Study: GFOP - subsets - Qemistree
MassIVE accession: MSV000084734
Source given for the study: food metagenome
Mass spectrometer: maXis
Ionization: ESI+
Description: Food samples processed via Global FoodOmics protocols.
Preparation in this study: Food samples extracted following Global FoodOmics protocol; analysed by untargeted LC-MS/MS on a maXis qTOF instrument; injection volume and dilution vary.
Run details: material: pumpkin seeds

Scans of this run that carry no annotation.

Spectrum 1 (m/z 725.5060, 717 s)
ms2 = {148.9971: 963, 184.0731: 999, 577.5234: 337, 578.5203: 197, 599.4985: 421, 600.5046: 230, 601.5201: 456, 602.5201: 223, 603.5351: 237, 725.5086: 712}

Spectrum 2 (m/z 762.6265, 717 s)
ms2 = {184.0735: 999, 185.0762: 184, 236.1508: 74, 498.3794: 182, 499.3845: 78, 500.3937: 249, 577.5200: 220, 578.5227: 102, 759.5707: 136, 762.6224: 963}

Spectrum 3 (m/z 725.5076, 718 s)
ms2 = {148.9976: 999, 184.0736: 695, 577.5200: 363, 599.5015: 557, 600.5085: 253, 601.5170: 322, 602.5170: 129, 603.5319: 213, 723.4949: 169, 725.5083: 741}

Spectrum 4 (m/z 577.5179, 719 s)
ms2 = {81.0725: 68, 85.1014: 55, 95.0837: 55, 121.1024: 68, 123.1201: 85, 239.2364: 101, 265.2514: 96, 282.2807: 73, 575.5012: 66, 577.5161: 999}

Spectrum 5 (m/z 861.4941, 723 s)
ms2 = {283.0190: 53, 530.2303: 19, 589.2424: 687, 590.2490: 288, 591.2538: 106, 592.2584: 20, 861.4948: 999}

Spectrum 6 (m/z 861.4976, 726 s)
ms2 = {283.0205: 190, 284.0229: 57, 589.2468: 694, 590.2473: 304, 591.2656: 70, 861.4946: 999}

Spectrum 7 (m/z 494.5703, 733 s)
ms2 = {492.5486: 35, 494.5675: 999}

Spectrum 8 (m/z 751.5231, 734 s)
ms2 = {148.9974: 759, 184.0737: 999, 577.5153: 254, 578.5277: 118, 603.5344: 281, 623.5005: 142, 625.5190: 354, 626.5225: 160, 749.5118: 169, 751.5245: 618}

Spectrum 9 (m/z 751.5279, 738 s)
ms2 = {148.9983: 875, 184.0729: 999, 469.2679: 156, 577.5179: 251, 578.5211: 145, 603.5286: 223, 625.5159: 477, 626.5217: 208, 749.5073: 203, 751.5219: 724}

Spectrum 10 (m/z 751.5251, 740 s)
ms2 = {148.9979: 999, 184.0732: 891, 469.2661: 114, 577.5188: 286, 603.5342: 204, 623.5036: 130, 625.5156: 354, 626.5189: 139, 749.5026: 143, 751.5248: 746}

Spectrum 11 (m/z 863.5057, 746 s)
ms2 = {283.0263: 34, 577.5270: 26, 589.2454: 637, 590.2488: 237, 591.2561: 141, 592.2632: 23, 863.5082: 999}

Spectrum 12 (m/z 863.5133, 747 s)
ms2 = {283.0189: 22, 529.2165: 17, 589.2441: 559, 590.2479: 235, 591.2529: 101, 592.2629: 33, 863.5107: 999}
